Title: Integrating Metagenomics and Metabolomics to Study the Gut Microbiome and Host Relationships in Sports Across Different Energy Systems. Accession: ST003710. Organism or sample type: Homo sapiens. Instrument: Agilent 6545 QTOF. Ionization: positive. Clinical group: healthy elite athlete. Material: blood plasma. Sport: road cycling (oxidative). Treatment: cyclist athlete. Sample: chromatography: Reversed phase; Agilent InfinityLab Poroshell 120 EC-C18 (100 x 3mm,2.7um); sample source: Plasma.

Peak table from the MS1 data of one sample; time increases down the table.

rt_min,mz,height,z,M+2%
15.34,823.600,1.6e3,-,-
15.34,230.249,1.6e3,-,-
15.34,948.489,1.5e3,-,-
15.36,584.475,7.1e3,1,-
15.36,503.377,1.6e3,-,-
15.36,431.353,1.5e3,-,-
15.36,393.321,1.4e3,-,-
15.36,868.512,1.4e3,-,-
15.37,177.113,1.8e3,-,-
15.37,890.503,1.7e3,-,-
15.37,98.972,1.5e3,-,-
15.37,612.471,1.4e3,-,-
15.39,921.456,1.6e3,-,-
15.39,916.518,1.5e3,-,-
15.39,956.506,1.4e3,-,-
15.41,826.486,4.7e3,1,-
15.41,776.606,1.4e3,-,-
15.42,540.447,7.9e3,1,-
15.42,910.513,2.4e3,-,-
15.42,520.436,2.1e3,-,-
15.42,776.523,1.5e3,-,-
15.42,731.029,1.4e3,-,-
15.42,887.507,1.3e3,-,-
15.44,59.931,2.0e3,-,-
15.44,87.936,1.8e3,-,-
15.46,496.421,6.5e3,1,-
15.46,774.635,2.6e3,-,-
15.46,62.929,2.3e3,-,-
15.46,496.384,1.3e3,-,-
15.47,535.398,7.7e3,1,-
15.47,823.469,5.7e3,1,-
15.47,718.577,5.4e3,-,-
15.47,829.614,1.8e3,-,-
15.47,543.401,1.7e3,-,-
15.47,716.518,1.6e3,-,-
15.47,803.578,1.6e3,-,-
15.49,452.395,5.8e3,1,-
15.49,435.371,3.6e3,-,-
15.49,803.494,2.5e3,-,-
15.49,751.548,1.5e3,-,-
